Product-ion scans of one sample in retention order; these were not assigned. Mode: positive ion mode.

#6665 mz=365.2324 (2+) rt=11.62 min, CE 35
89.9287 (rel. 2.4)
91.0201 (rel. 2.8)
97.3457 (rel. 2.4)
113.8071 (rel. 2.6)
135.3889 (rel. 2.5)
136.9316 (rel. 55.2)
150.6711 (rel. 2.5)
154.9422 (rel. 54.2)
168.9575 (rel. 3.8)
172.9528 (rel. 18.2)
192.9580 (rel. 20.6)
197.9850 (rel. 3.4)
210.9688 (rel. 43.0)
228.9793 (rel. 15.7)
278.9425 (rel. 2.5)
293.1794 (rel. 11.2)
311.1902 (rel. 7.1)
313.2069 (rel. 4.0)
337.0694 (rel. 2.5)
375.1622 (rel. 8.0)
393.1720 (rel. 6.9)
429.1737 (rel. 8.3)
430.1763 (rel. 4.1)
431.1888 (rel. 27.7)
432.1925 (rel. 6.7)
447.1847 (rel. 19.3)
448.1880 (rel. 6.4)
449.1995 (rel. 100.0)
449.2351 (rel. 4.9)
450.2029 (rel. 26.0)
451.2031 (rel. 4.9)
463.2148 (rel. 8.3)
484.3907 (rel. 2.4)
497.2875 (rel. 2.8)
685.4145 (rel. 38.3)
686.4203 (rel. 15.3)

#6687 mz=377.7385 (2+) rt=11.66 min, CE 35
69.0703 (rel. 1.6)
81.0702 (rel. 1.6)
136.9317 (rel. 28.7)
154.9423 (rel. 24.0)
161.9635 (rel. 2.3)
168.9579 (rel. 1.6)
172.9529 (rel. 9.4)
174.9475 (rel. 1.6)
179.9740 (rel. 4.4)
192.9580 (rel. 15.1)
197.9848 (rel. 8.8)
210.9686 (rel. 23.8)
215.9960 (rel. 2.0)
228.9795 (rel. 6.8)
293.1803 (rel. 2.3)
311.1905 (rel. 1.8)
319.1956 (rel. 1.9)
321.2112 (rel. 13.0)
322.2152 (rel. 2.0)
339.2222 (rel. 5.8)
373.1464 (rel. 1.7)
377.7401 (rel. 1.9)
401.1783 (rel. 6.4)
429.1734 (rel. 9.8)
430.1768 (rel. 1.5)
447.1838 (rel. 11.3)
448.1860 (rel. 2.1)
457.2043 (rel. 57.1)
458.2078 (rel. 12.1)
475.2151 (rel. 100.0)
476.2186 (rel. 24.4)
489.2309 (rel. 7.8)
490.2340 (rel. 1.6)
575.5067 (rel. 2.3)
711.4310 (rel. 3.6)
712.4353 (rel. 2.1)

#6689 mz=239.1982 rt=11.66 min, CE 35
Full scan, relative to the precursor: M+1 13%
71.0495 (rel. 10.1)
95.0862 (rel. 7.8)
239.1989 (rel. 100.0)

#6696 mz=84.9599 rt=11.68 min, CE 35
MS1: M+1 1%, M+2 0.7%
52.5821 (rel. 86.4)
52.9607 (rel. 84.0)
57.8388 (rel. 93.1)
61.0446 (rel. 93.6)
63.6442 (rel. 100.0)

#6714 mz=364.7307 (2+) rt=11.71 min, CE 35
57.0702 (rel. 5.0)
69.0701 (rel. 4.9)
71.0858 (rel. 3.6)
95.4641 (rel. 3.5)
136.9317 (rel. 57.7)
154.9422 (rel. 48.4)
163.9369 (rel. 3.2)
172.9530 (rel. 17.6)
173.5482 (rel. 7.1)
174.9473 (rel. 4.4)
179.9741 (rel. 5.5)
189.7429 (rel. 3.2)
192.9578 (rel. 23.1)
197.9846 (rel. 7.2)
210.9685 (rel. 34.0)
212.9849 (rel. 3.6)
228.9794 (rel. 23.0)
255.8692 (rel. 3.3)
279.6627 (rel. 3.1)
293.1795 (rel. 11.4)
307.1400 (rel. 3.2)
311.1902 (rel. 7.0)
375.1634 (rel. 8.7)
393.1734 (rel. 5.8)
429.1730 (rel. 19.4)
430.1752 (rel. 14.1)
431.1888 (rel. 34.9)
432.1927 (rel. 5.0)
447.1838 (rel. 36.2)
448.1871 (rel. 21.9)
449.1992 (rel. 100.0)
450.2018 (rel. 17.3)
463.2150 (rel. 5.9)
617.2047 (rel. 4.3)
685.4154 (rel. 38.3)
686.4149 (rel. 15.4)

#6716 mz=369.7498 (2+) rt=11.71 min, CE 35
57.0703 (rel. 72.1)
67.0546 (rel. 27.4)
71.0858 (rel. 49.8)
81.0703 (rel. 19.9)
83.0858 (rel. 35.0)
95.0858 (rel. 24.9)
107.3237 (rel. 16.8)
109.0976 (rel. 17.7)
109.1015 (rel. 20.6)
138.9646 (rel. 33.5)
156.9751 (rel. 87.9)
163.9956 (rel. 20.2)
173.5341 (rel. 33.2)
182.0069 (rel. 93.1)
194.9907 (rel. 43.2)
200.0176 (rel. 60.8)
213.0016 (rel. 25.8)
218.3685 (rel. 17.2)
220.0226 (rel. 58.1)
238.0334 (rel. 62.7)
244.5107 (rel. 16.3)
295.2130 (rel. 35.5)
296.2174 (rel. 25.0)
306.2802 (rel. 38.6)
323.2446 (rel. 37.1)
375.1792 (rel. 22.1)
403.2117 (rel. 20.0)
431.2065 (rel. 47.4)
432.2079 (rel. 25.7)
459.2365 (rel. 100.0)
460.2422 (rel. 17.2)
575.5051 (rel. 24.9)
612.3557 (rel. 17.2)
695.4551 (rel. 79.4)
696.4573 (rel. 65.4)
731.7551 (rel. 18.0)

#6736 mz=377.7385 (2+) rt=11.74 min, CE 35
136.9317 (rel. 9.3)
154.9423 (rel. 14.0)
168.9580 (rel. 3.3)
172.9529 (rel. 12.8)
186.9685 (rel. 6.1)
190.9634 (rel. 3.6)
192.9582 (rel. 1.3)
197.9844 (rel. 4.7)
204.9790 (rel. 2.5)
210.9686 (rel. 10.9)
212.0001 (rel. 1.9)
215.9953 (rel. 3.1)
224.9844 (rel. 3.7)
228.9792 (rel. 16.0)
230.0107 (rel. 1.6)
242.9948 (rel. 6.9)
246.9902 (rel. 1.8)
311.1903 (rel. 2.0)
321.2110 (rel. 3.0)
339.2220 (rel. 9.2)
340.2244 (rel. 1.4)
353.2376 (rel. 3.9)
401.1777 (rel. 3.1)
419.1885 (rel. 2.5)
429.1737 (rel. 3.3)
447.1833 (rel. 9.7)
448.1875 (rel. 2.0)
457.2042 (rel. 7.8)
458.2075 (rel. 1.9)
461.1993 (rel. 3.1)
475.2151 (rel. 100.0)
476.2184 (rel. 22.4)
489.2307 (rel. 28.7)
490.2342 (rel. 6.7)
575.5051 (rel. 1.7)
711.4316 (rel. 3.5)

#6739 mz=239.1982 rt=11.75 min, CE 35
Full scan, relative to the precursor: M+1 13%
52.6950 (rel. 6.4)
66.1891 (rel. 7.8)
71.2527 (rel. 7.9)
84.9601 (rel. 7.1)
89.7389 (rel. 7.0)
93.1951 (rel. 6.8)
111.5493 (rel. 6.4)
115.2515 (rel. 7.2)
142.6175 (rel. 7.2)
156.2525 (rel. 6.8)
173.5371 (rel. 12.4)
207.6503 (rel. 6.6)
239.1990 (rel. 100.0)

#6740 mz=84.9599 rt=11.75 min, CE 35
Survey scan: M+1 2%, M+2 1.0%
53.9352 (rel. 64.1)
55.9802 (rel. 77.4)
56.9650 (rel. 100.0)
68.0995 (rel. 73.9)

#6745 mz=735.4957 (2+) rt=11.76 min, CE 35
67.0546 (rel. 9.0)
69.0703 (rel. 9.3)
81.0703 (rel. 13.7)
83.0859 (rel. 9.1)
93.0701 (rel. 5.7)
95.0860 (rel. 14.0)
97.1018 (rel. 8.2)
107.0859 (rel. 3.9)
109.1018 (rel. 7.5)
121.1018 (rel. 8.1)
135.1172 (rel. 6.7)
237.2220 (rel. 5.0)
265.2538 (rel. 4.1)
290.9352 (rel. 12.0)
308.9459 (rel. 4.1)
321.2106 (rel. 3.8)
401.1777 (rel. 3.6)
429.1729 (rel. 9.2)
447.1838 (rel. 11.1)
457.2044 (rel. 31.3)
458.2073 (rel. 4.6)
475.2152 (rel. 42.2)
476.2186 (rel. 4.4)
527.1497 (rel. 5.6)
537.1721 (rel. 4.1)
549.4910 (rel. 3.8)
555.1813 (rel. 8.9)
570.1932 (rel. 12.0)
575.5058 (rel. 100.0)
576.5095 (rel. 24.9)
580.2140 (rel. 3.5)
598.2247 (rel. 15.8)
711.4286 (rel. 3.6)
735.5024 (rel. 12.3)
754.4720 (rel. 4.9)
895.4910 (rel. 8.2)

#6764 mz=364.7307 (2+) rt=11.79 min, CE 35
66.5173 (rel. 3.7)
69.6335 (rel. 3.9)
89.0601 (rel. 12.4)
133.4681 (rel. 3.7)
136.9317 (rel. 56.8)
145.2394 (rel. 3.8)
151.0972 (rel. 18.8)
153.8518 (rel. 4.7)
154.9423 (rel. 54.2)
168.9579 (rel. 3.9)
172.9527 (rel. 23.0)
173.5480 (rel. 11.8)
179.9741 (rel. 6.4)
192.9580 (rel. 26.0)
197.9847 (rel. 10.8)
203.0528 (rel. 5.9)
210.9687 (rel. 52.6)
228.9789 (rel. 15.4)
293.1802 (rel. 13.7)
295.1950 (rel. 5.2)
312.4510 (rel. 3.9)
361.5759 (rel. 3.8)
375.1616 (rel. 7.2)
393.1732 (rel. 6.4)
429.1751 (rel. 21.1)
430.1765 (rel. 13.2)
431.1887 (rel. 24.1)
432.1923 (rel. 8.0)
447.1827 (rel. 40.4)
448.1858 (rel. 21.7)
449.1994 (rel. 100.0)
450.2035 (rel. 19.8)
463.2132 (rel. 7.6)
653.1672 (rel. 3.7)
685.4142 (rel. 42.3)
686.4201 (rel. 17.1)

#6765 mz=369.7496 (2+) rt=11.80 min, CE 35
51.7730 (rel. 15.1)
52.8861 (rel. 14.9)
57.0703 (rel. 68.7)
67.0544 (rel. 27.0)
69.0701 (rel. 18.6)
71.0857 (rel. 42.5)
81.0701 (rel. 20.0)
95.0857 (rel. 24.1)
97.9176 (rel. 18.0)
135.6499 (rel. 17.2)
138.9646 (rel. 22.3)
145.5037 (rel. 14.3)
156.9752 (rel. 75.5)
173.5482 (rel. 40.1)
182.0065 (rel. 100.0)
194.9909 (rel. 38.7)
200.0176 (rel. 36.8)
213.0013 (rel. 30.2)
220.0227 (rel. 45.5)
238.0333 (rel. 46.0)
295.2131 (rel. 34.6)
306.2805 (rel. 22.6)
323.2448 (rel. 31.1)
355.5735 (rel. 14.5)
358.1676 (rel. 17.0)
361.1263 (rel. 16.2)
375.1794 (rel. 19.4)
400.2118 (rel. 18.4)
431.2059 (rel. 45.4)
432.2087 (rel. 19.9)
459.2369 (rel. 50.0)
460.2402 (rel. 22.0)
494.6192 (rel. 13.4)
575.5076 (rel. 19.2)
695.4542 (rel. 85.9)
696.4563 (rel. 47.7)

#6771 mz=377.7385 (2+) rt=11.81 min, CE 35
118.9211 (rel. 1.6)
136.9317 (rel. 29.3)
154.9423 (rel. 22.1)
161.9634 (rel. 2.2)
168.9579 (rel. 1.3)
172.9528 (rel. 8.9)
174.9474 (rel. 1.6)
179.9739 (rel. 5.8)
192.9580 (rel. 16.2)
197.9847 (rel. 7.6)
210.9686 (rel. 24.5)
215.9951 (rel. 1.4)
224.9841 (rel. 1.9)
228.9793 (rel. 7.1)
293.1794 (rel. 2.0)
311.1901 (rel. 1.7)
319.1953 (rel. 2.3)
321.2113 (rel. 12.7)
322.2144 (rel. 3.0)
339.2217 (rel. 5.8)
373.1460 (rel. 2.2)
377.7401 (rel. 2.1)
401.1780 (rel. 7.0)
429.1730 (rel. 8.5)
430.1774 (rel. 2.0)
447.1836 (rel. 10.0)
448.1858 (rel. 1.8)
457.2043 (rel. 61.2)
458.2076 (rel. 14.0)
475.2150 (rel. 100.0)
476.2185 (rel. 22.4)
489.2308 (rel. 7.6)
490.2328 (rel. 2.1)
575.5050 (rel. 2.6)
711.4285 (rel. 3.9)
712.4326 (rel. 2.1)

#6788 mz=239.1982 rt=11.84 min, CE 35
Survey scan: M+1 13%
51.8437 (rel. 7.5)
55.3486 (rel. 8.0)
59.4492 (rel. 7.4)
67.7953 (rel. 8.4)
72.2898 (rel. 9.1)
84.8309 (rel. 7.8)
88.7022 (rel. 6.9)
93.0701 (rel. 7.2)
156.3992 (rel. 8.1)
173.5349 (rel. 9.6)
203.2969 (rel. 7.4)
239.1989 (rel. 100.0)

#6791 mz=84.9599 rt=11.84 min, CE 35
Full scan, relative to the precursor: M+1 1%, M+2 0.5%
51.2385 (rel. 74.3)
56.9650 (rel. 100.0)
59.4244 (rel. 69.4)
75.9632 (rel. 68.4)

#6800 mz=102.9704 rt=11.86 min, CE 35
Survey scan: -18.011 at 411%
59.0494 (rel. 100.0)
71.0498 (rel. 92.2)
93.1134 (rel. 74.1)

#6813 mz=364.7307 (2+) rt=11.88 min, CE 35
51.2585 (rel. 5.0)
55.7711 (rel. 5.3)
61.6708 (rel. 5.3)
68.1292 (rel. 5.6)
68.5762 (rel. 5.1)
79.2261 (rel. 5.2)
86.1526 (rel. 5.0)
89.0601 (rel. 6.3)
127.1721 (rel. 5.6)
136.9318 (rel. 68.7)
151.0973 (rel. 6.1)
154.9422 (rel. 48.3)
159.2053 (rel. 5.3)
172.9527 (rel. 22.5)
179.9739 (rel. 7.9)
185.0426 (rel. 5.7)
192.9579 (rel. 25.6)
197.9844 (rel. 8.6)
210.9687 (rel. 49.2)
228.9794 (rel. 11.1)
293.1805 (rel. 10.0)
311.1909 (rel. 6.3)
323.5612 (rel. 5.1)
359.3963 (rel. 5.4)
373.1476 (rel. 8.8)
429.1737 (rel. 22.2)
430.1761 (rel. 17.2)
431.1883 (rel. 27.4)
447.1835 (rel. 31.8)
448.1870 (rel. 31.3)
449.1993 (rel. 100.0)
450.2031 (rel. 19.8)
463.2154 (rel. 9.2)
510.1272 (rel. 6.0)
685.4135 (rel. 39.5)
686.4180 (rel. 19.0)

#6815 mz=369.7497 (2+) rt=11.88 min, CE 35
52.0592 (rel. 25.3)
57.0701 (rel. 37.1)
57.1413 (rel. 26.2)
60.6850 (rel. 27.7)
70.3393 (rel. 26.0)
71.0859 (rel. 39.5)
74.6955 (rel. 23.1)
81.0702 (rel. 29.8)
81.7920 (rel. 24.5)
89.2040 (rel. 25.2)
95.0859 (rel. 25.4)
102.9106 (rel. 26.6)
108.3688 (rel. 26.5)
117.4506 (rel. 23.1)
132.9256 (rel. 25.6)
147.7159 (rel. 22.3)
156.9750 (rel. 71.2)
163.9969 (rel. 23.5)
182.0071 (rel. 100.0)
194.9904 (rel. 38.5)
200.0170 (rel. 51.9)
207.0380 (rel. 26.7)
220.0230 (rel. 52.0)
238.0336 (rel. 44.4)
262.4796 (rel. 28.6)
308.1016 (rel. 25.3)
456.1408 (rel. 30.2)
459.2386 (rel. 42.3)
608.0449 (rel. 27.1)
622.9286 (rel. 26.1)
695.4509 (rel. 77.1)
696.4542 (rel. 53.3)

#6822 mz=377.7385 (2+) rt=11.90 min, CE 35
136.9317 (rel. 28.3)
154.9423 (rel. 20.7)
161.9632 (rel. 2.3)
168.9577 (rel. 1.4)
172.9529 (rel. 9.0)
174.9475 (rel. 1.5)
179.9738 (rel. 4.0)
192.9579 (rel. 13.2)
197.9846 (rel. 7.0)
210.9687 (rel. 24.8)
215.9951 (rel. 2.4)
224.9841 (rel. 1.4)
228.9795 (rel. 7.1)
293.1799 (rel. 2.5)
311.1905 (rel. 2.0)
319.1959 (rel. 2.0)
321.2115 (rel. 12.8)
322.2148 (rel. 2.1)
339.2222 (rel. 4.8)
340.2259 (rel. 1.4)
373.1466 (rel. 2.0)
377.7393 (rel. 1.5)
401.1789 (rel. 6.1)
429.1733 (rel. 8.2)
430.1769 (rel. 1.9)
447.1832 (rel. 9.9)
448.1868 (rel. 1.6)
457.2043 (rel. 60.1)
458.2078 (rel. 13.6)
475.2151 (rel. 100.0)
476.2186 (rel. 22.9)
489.2300 (rel. 6.5)
490.2327 (rel. 1.3)
575.5038 (rel. 1.6)
711.4305 (rel. 3.2)
712.4323 (rel. 2.4)

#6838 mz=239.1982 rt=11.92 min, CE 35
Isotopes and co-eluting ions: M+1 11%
84.9598 (rel. 9.8)
106.8600 (rel. 7.7)
239.1988 (rel. 100.0)

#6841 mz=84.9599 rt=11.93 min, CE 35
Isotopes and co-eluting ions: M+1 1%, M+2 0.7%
56.9650 (rel. 100.0)
77.7470 (rel. 67.6)
82.5874 (rel. 59.1)

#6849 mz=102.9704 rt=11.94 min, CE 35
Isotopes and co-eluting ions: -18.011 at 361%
58.2968 (rel. 84.0)
59.0493 (rel. 88.5)
61.8554 (rel. 100.0)
63.1898 (rel. 90.3)
67.7829 (rel. 94.2)
69.5423 (rel. 84.4)
93.2863 (rel. 96.9)

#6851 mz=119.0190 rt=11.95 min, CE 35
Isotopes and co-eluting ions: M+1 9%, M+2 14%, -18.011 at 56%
52.1364 (rel. 81.0)
55.4942 (rel. 82.3)
59.8114 (rel. 91.2)
60.0032 (rel. 79.3)
64.6449 (rel. 87.6)
68.6941 (rel. 78.1)
73.5745 (rel. 94.6)
74.6265 (rel. 91.4)
80.1610 (rel. 94.1)
81.5235 (rel. 88.5)
84.2405 (rel. 83.5)
91.8375 (rel. 88.9)
110.0148 (rel. 100.0)

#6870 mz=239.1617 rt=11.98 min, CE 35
149.9828 (rel. 13.7)
150.0014 (rel. 14.6)
168.0217 (rel. 13.8)
212.1164 (rel. 13.0)
239.1626 (rel. 100.0)

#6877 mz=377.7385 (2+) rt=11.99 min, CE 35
69.0702 (rel. 2.1)
93.8937 (rel. 1.5)
101.9697 (rel. 1.6)
118.9209 (rel. 2.2)
136.9317 (rel. 26.4)
154.9422 (rel. 20.1)
155.7951 (rel. 1.6)
172.9527 (rel. 9.0)
173.5227 (rel. 1.8)
179.3858 (rel. 1.6)
179.9738 (rel. 4.3)
192.9580 (rel. 14.6)
194.0304 (rel. 1.7)
197.9849 (rel. 7.4)
210.9687 (rel. 23.1)
220.2760 (rel. 1.6)
228.9792 (rel. 7.4)
311.1903 (rel. 2.3)
319.1951 (rel. 2.6)
321.2112 (rel. 12.3)
339.2224 (rel. 4.3)
359.2300 (rel. 2.2)
401.1789 (rel. 5.9)
429.1738 (rel. 9.1)
447.1844 (rel. 8.7)
448.1870 (rel. 2.0)
457.2043 (rel. 49.9)
458.2080 (rel. 12.0)
475.2152 (rel. 100.0)
476.2187 (rel. 22.2)
489.2307 (rel. 7.0)
490.2354 (rel. 2.1)
549.9561 (rel. 2.0)
575.5076 (rel. 2.6)
637.8033 (rel. 1.9)
711.4272 (rel. 4.3)

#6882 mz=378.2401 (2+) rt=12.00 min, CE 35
54.3044 (rel. 2.0)
118.9210 (rel. 2.9)
122.7695 (rel. 1.8)
134.0660 (rel. 1.9)
136.9317 (rel. 28.9)
154.9423 (rel. 24.3)
172.9527 (rel. 10.9)
179.9736 (rel. 5.0)
192.9581 (rel. 14.5)
197.9841 (rel. 8.9)
210.9687 (rel. 27.2)
214.4553 (rel. 2.0)
220.2586 (rel. 2.1)
228.9790 (rel. 7.3)
268.3961 (rel. 1.8)
311.1923 (rel. 2.7)
320.1917 (rel. 2.4)
321.2115 (rel. 12.6)
322.2136 (rel. 2.1)
339.2217 (rel. 6.1)
387.1240 (rel. 1.9)
401.1775 (rel. 5.3)
429.1731 (rel. 7.8)
447.1841 (rel. 9.4)
457.2044 (rel. 53.7)
458.2083 (rel. 16.0)
460.4596 (rel. 2.0)
475.2150 (rel. 100.0)
476.2186 (rel. 20.5)
477.2291 (rel. 9.0)
489.2309 (rel. 6.8)
532.1011 (rel. 1.9)
568.1776 (rel. 1.9)
711.4307 (rel. 2.8)
712.4362 (rel. 2.5)
713.4430 (rel. 3.1)

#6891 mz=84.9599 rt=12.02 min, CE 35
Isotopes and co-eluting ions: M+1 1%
52.1508 (rel. 99.3)
53.6332 (rel. 100.0)
58.2724 (rel. 89.7)
59.6883 (rel. 84.9)
66.1839 (rel. 78.3)
67.0317 (rel. 84.6)
67.2554 (rel. 76.3)
70.8668 (rel. 75.3)
71.5940 (rel. 86.0)
76.8905 (rel. 78.2)
81.3585 (rel. 89.7)
81.7864 (rel. 81.8)
82.5545 (rel. 90.1)

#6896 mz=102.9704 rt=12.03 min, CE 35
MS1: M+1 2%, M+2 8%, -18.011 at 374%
55.4618 (rel. 87.7)
61.4264 (rel. 81.9)
63.3789 (rel. 85.4)
71.3651 (rel. 84.2)
71.9953 (rel. 82.1)
72.8595 (rel. 93.8)
75.1643 (rel. 92.0)
84.7742 (rel. 90.9)
92.1357 (rel. 100.0)

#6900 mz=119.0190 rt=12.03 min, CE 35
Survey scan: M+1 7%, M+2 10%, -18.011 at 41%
52.8987 (rel. 100.0)
53.4117 (rel. 82.5)
58.4902 (rel. 98.3)
72.8318 (rel. 88.5)
78.4977 (rel. 82.9)
78.6196 (rel. 88.8)

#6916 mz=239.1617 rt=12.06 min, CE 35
95.9128 (rel. 15.1)
144.9264 (rel. 18.2)
173.9772 (rel. 16.7)
239.1625 (rel. 100.0)

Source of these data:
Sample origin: Vibrio cholerae
Instrument: Thermo Fusion Orbitrap
Sample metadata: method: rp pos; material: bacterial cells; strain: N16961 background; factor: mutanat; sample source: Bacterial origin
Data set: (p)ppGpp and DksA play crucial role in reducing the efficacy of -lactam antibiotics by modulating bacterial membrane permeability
